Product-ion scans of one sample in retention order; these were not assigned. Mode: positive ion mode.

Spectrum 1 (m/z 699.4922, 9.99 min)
#peak_mz | Height
120.9666 | 8
121.0289 | 12
122.0321 | 5
149.0230 | 246
150.0271 | 344
151.0282 | 496
193.0716 | 6
205.0842 | 16
206.0896 | 37
207.0928 | 85
211.0839 | 6
221.0670 | 8
253.2503 | 8
281.1001 | 5
281.1649 | 96
281.2484 | 5
429.2467 | 5
579.5381 | 149
601.5186 | 191
699.4882 | 999

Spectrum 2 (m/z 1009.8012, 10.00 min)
#peak_mz | Height
579.5341 | 17
601.5149 | 14
699.4965 | 69
901.7241 | 999
949.7274 | 14
989.7032 | 402
989.8771 | 18
989.9687 | 12
1009.7985 | 194

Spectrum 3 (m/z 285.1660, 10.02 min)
#peak_mz | Height
88.1119 | 63
138.9690 | 59
155.0326 | 56
161.0989 | 123
173.0410 | 291
174.9715 | 62
176.0224 | 114
177.1286 | 112
178.1206 | 72
183.0125 | 116
199.0235 | 129
199.0343 | 57
201.1206 | 58
201.9543 | 56
203.0709 | 66
217.0566 | 58
218.1544 | 88
220.1279 | 140
226.9993 | 268
233.1853 | 157
234.1857 | 999
259.1165 | 54
259.1910 | 126
276.1052 | 53
276.1538 | 90
276.1946 | 623
276.2090 | 138
285.1649 | 664

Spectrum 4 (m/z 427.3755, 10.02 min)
#peak_mz | Height
59.0608 | 175
62.9854 | 230
139.1136 | 180
142.0865 | 181
149.0194 | 149
173.0421 | 428
183.0155 | 175
185.1221 | 197
199.0239 | 325
203.1345 | 352
226.9950 | 410
233.1889 | 163
234.1845 | 876
268.1239 | 174
276.0902 | 133
276.1977 | 557
284.9506 | 128
285.1304 | 646
285.1686 | 999
285.1911 | 357
285.2129 | 129
285.2264 | 161
285.2388 | 276
285.2950 | 305
303.1826 | 649
315.2467 | 172
341.1314 | 126
410.2824 | 154

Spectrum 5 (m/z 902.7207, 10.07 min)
#peak_mz | Height
521.4532 | 28
523.4705 | 36
549.4875 | 29
794.7278 | 162
899.7101 | 999
902.7314 | 625

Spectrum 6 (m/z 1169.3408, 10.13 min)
#peak_mz | Height
59.0632 | 17
239.0939 | 11
299.0646 | 17
355.0706 | 43
429.0905 | 62
503.1067 | 23
890.2519 | 12
891.2539 | 80
920.7722 | 20
925.7296 | 179
926.3138 | 11
1111.2811 | 20
1128.3152 | 999
1128.6969 | 45
1128.8619 | 55
1128.9091 | 14
1128.9519 | 11
1129.3279 | 10
1169.3427 | 614

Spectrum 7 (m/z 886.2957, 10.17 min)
#peak_mz | Height
547.4709 | 6
549.4890 | 7
551.5024 | 9
573.4887 | 17
575.5023 | 16
580.8303 | 40
581.8364 | 460
582.8412 | 43
612.8868 | 19
613.8925 | 235
614.8977 | 21
846.7565 | 94
883.4683 | 7
886.2964 | 999

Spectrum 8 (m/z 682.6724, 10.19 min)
#peak_mz | Height
353.3357 | 47
353.3493 | 28
367.3578 | 147
381.3606 | 23
381.3837 | 11
395.3877 | 259
395.4154 | 15
409.4053 | 241
423.4178 | 200
437.4142 | 41
496.2834 | 36
497.2673 | 14
497.2764 | 23
553.3483 | 61
563.5815 | 420
563.6245 | 15
577.6136 | 24
609.3914 | 60
609.4177 | 17
622.3504 | 12
629.6532 | 12
633.6314 | 19
633.7043 | 12
647.6653 | 43
665.4355 | 29
665.4620 | 191
665.6471 | 35
682.6652 | 999

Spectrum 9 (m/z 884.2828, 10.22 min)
#peak_mz | Height
507.4448 | 10
509.4612 | 36
521.4557 | 21
523.4748 | 69
535.4711 | 180
537.4890 | 260
549.4883 | 141
551.5015 | 81
563.5005 | 69
565.5303 | 17
579.8254 | 110
580.8263 | 100
581.8370 | 33
611.8816 | 47
612.8854 | 48
613.8934 | 16
625.5291 | 11
699.5459 | 15
773.7836 | 17
775.5914 | 30
790.8136 | 14
791.6221 | 24
796.7372 | 124
797.4916 | 12
808.4838 | 29
808.5841 | 142
808.7361 | 999
884.2830 | 499

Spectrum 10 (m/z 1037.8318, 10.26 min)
#peak_mz | Height
293.2277 | 14
311.2361 | 21
313.2750 | 15
339.2927 | 13
577.5187 | 659
623.5032 | 158
649.5173 | 148
905.7548 | 85
922.7874 | 999
923.2622 | 19

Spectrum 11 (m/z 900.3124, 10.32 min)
#peak_mz | Height
313.2703 | 19
549.4891 | 225
551.5048 | 309
552.5087 | 21
553.5051 | 15
575.5049 | 600
577.5161 | 210
578.5248 | 73
579.5266 | 55
595.8528 | 39
596.8560 | 29
597.8595 | 14
600.5099 | 16
601.5090 | 23
603.5360 | 48
611.8853 | 24
612.8911 | 22
625.5142 | 13
626.5219 | 37
627.5253 | 44
827.7170 | 15
831.7330 | 12
848.7719 | 999
883.7672 | 46
900.3108 | 205

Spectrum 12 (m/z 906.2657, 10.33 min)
#peak_mz | Height
549.4912 | 42
551.5026 | 83
552.5152 | 26
553.5172 | 17
575.5032 | 147
577.5178 | 77
578.5242 | 96
579.5249 | 88
595.8517 | 55
596.8560 | 58
597.8801 | 10
599.4968 | 17
600.5192 | 14
601.5121 | 40
603.5337 | 14
611.8733 | 26
612.8873 | 58
613.8864 | 25
625.5215 | 17
626.5162 | 55
627.5264 | 77
848.7646 | 424
883.7654 | 64
899.7958 | 56
900.3133 | 218
900.5309 | 11
900.7054 | 17
900.7902 | 999

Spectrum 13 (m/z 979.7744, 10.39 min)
#peak_mz | Height
922.3000 | 53
924.3128 | 12
958.3737 | 999
979.7725 | 153

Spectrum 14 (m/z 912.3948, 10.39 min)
#peak_mz | Height
606.8488 | 76
607.8540 | 859
608.8608 | 999
609.8660 | 918
610.8725 | 675
611.8787 | 493
612.8856 | 307
613.8911 | 128
909.3949 | 55

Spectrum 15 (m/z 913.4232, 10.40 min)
#peak_mz | Height
606.8458 | 21
607.8558 | 212
608.8592 | 919
609.8661 | 999
610.8718 | 857
611.8785 | 621
612.8855 | 391
613.8914 | 167
614.8909 | 22
910.4087 | 34

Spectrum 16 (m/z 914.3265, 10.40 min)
#peak_mz | Height
607.8571 | 12
608.8616 | 150
609.8652 | 653
610.8716 | 695
611.8774 | 561
612.8841 | 350
613.8912 | 157
614.8940 | 25
911.4100 | 27
914.3253 | 999

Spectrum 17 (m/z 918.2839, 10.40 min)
#peak_mz | Height
609.8669 | 29
610.8732 | 31
611.8947 | 119
612.8835 | 478
613.8895 | 999
614.8964 | 579
615.3274 | 86
615.5234 | 95
615.7007 | 42
615.8945 | 123
914.3298 | 31
915.4230 | 75

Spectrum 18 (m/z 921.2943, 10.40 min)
#peak_mz | Height
611.8769 | 11
611.9208 | 9
612.8849 | 68
613.8910 | 363
614.8954 | 200
615.8970 | 218
616.9006 | 188
617.9014 | 9
632.8560 | 10
633.8588 | 9
918.3461 | 52
921.3029 | 999

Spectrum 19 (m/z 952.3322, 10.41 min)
#peak_mz | Height
613.8909 | 25
614.8959 | 89
615.8992 | 152
616.9020 | 142
632.8572 | 11
633.8638 | 11
921.2981 | 999
952.3333 | 55

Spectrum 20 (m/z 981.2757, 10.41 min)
#peak_mz | Height
614.9023 | 14
615.9011 | 25
616.9032 | 23
921.2994 | 340
923.3049 | 54
952.3342 | 31
957.3698 | 999
957.7872 | 21
981.2686 | 273

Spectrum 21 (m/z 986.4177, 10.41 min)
#peak_mz | Height
88.1134 | 120
614.8829 | 14
616.8989 | 18
921.2973 | 357
922.2800 | 11
923.3082 | 173
952.3326 | 26
952.6940 | 11
957.3676 | 999
957.7784 | 20
981.2650 | 522
981.3727 | 15
981.4026 | 25
981.6106 | 15
981.7860 | 86
986.4134 | 798

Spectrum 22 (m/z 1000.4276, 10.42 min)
#peak_mz | Height
102.1283 | 16
613.8917 | 42
614.8940 | 13
651.5353 | 16
655.5685 | 69
699.5283 | 14
918.2866 | 43
921.2949 | 52
923.3141 | 50
957.3689 | 124
981.2780 | 65
983.8063 | 16
986.4152 | 155
989.3458 | 47
989.4281 | 999
1000.4222 | 279

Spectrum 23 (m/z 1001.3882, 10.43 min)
#peak_mz | Height
102.1283 | 58
311.2347 | 11
341.3047 | 12
612.8760 | 15
613.8908 | 35
614.8965 | 23
627.5450 | 10
651.5366 | 38
655.5647 | 181
656.5725 | 54
679.5667 | 12
699.5399 | 53
700.5325 | 23
916.2635 | 11
918.2804 | 92
919.2927 | 124
921.2694 | 17
921.3048 | 26
923.3016 | 32
923.3408 | 11
957.3691 | 116
981.2649 | 68
983.8046 | 42
984.8039 | 12
986.4136 | 160
989.4252 | 999

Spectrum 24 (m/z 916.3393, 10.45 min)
#peak_mz | Height
610.8732 | 64
611.8787 | 544
612.8852 | 507
613.8912 | 217
614.8947 | 28
913.4109 | 16
916.3373 | 999

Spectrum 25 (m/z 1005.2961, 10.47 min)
#peak_mz | Height
579.5332 | 11
610.8735 | 58
611.8777 | 635
612.8818 | 615
613.8919 | 219
614.8953 | 26
916.3394 | 999
920.2849 | 80
923.3049 | 327
961.2952 | 11
1005.3005 | 410

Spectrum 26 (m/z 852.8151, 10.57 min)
#peak_mz | Height
239.2355 | 11
523.4720 | 74
549.4882 | 17
550.4911 | 48
551.5035 | 999
552.5039 | 194
553.5093 | 172
565.5117 | 10
577.5217 | 70
578.5212 | 309
579.5283 | 461
580.5407 | 46
581.5408 | 54
607.5603 | 15
817.6653 | 32
819.6390 | 22
824.5410 | 13
824.7700 | 964

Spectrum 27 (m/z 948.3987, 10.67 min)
#peak_mz | Height
551.5041 | 33
565.5140 | 19
579.5326 | 25
611.8768 | 49
612.8835 | 40
613.8945 | 12
643.9341 | 97
644.9414 | 81
645.9500 | 33
838.6306 | 12
838.7866 | 135
869.5717 | 17
869.7549 | 999
948.3917 | 531

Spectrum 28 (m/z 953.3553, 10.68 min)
#peak_mz | Height
293.2264 | 38
311.2369 | 77
312.2391 | 43
341.3050 | 45
607.5657 | 623
608.5679 | 999
611.8765 | 41
612.8840 | 37
624.5048 | 46
643.9391 | 80
644.9427 | 66
645.9489 | 30
651.5339 | 211
652.5372 | 434
680.5704 | 44
838.7824 | 42
864.5540 | 47
869.7558 | 291
936.8091 | 203
948.3887 | 464
948.7302 | 94
948.9156 | 66
953.3488 | 426

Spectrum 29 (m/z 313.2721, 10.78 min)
#peak_mz | Height
57.0756 | 31
59.0633 | 36
62.9913 | 18
65.0405 | 42
91.0546 | 636
121.0314 | 135
144.9854 | 42
149.0246 | 999
162.0943 | 30
205.0871 | 200
205.1017 | 83
216.1186 | 34
296.1503 | 60

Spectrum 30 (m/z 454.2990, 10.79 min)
#peak_mz | Height
101.0594 | 23
301.1417 | 730
313.1514 | 15
313.2564 | 11
383.1487 | 40
383.2288 | 28
383.2532 | 26
383.3293 | 999
413.2680 | 363
437.4254 | 10
454.3036 | 165

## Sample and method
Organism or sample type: Mus musculus
Method: QTOF positive mode
Time: 1 year old
Genotype: ABCA1/ABCG1 double knockout, macrophage specific (LysM Cre)
Sex: female
Material: retinal tissue
Title: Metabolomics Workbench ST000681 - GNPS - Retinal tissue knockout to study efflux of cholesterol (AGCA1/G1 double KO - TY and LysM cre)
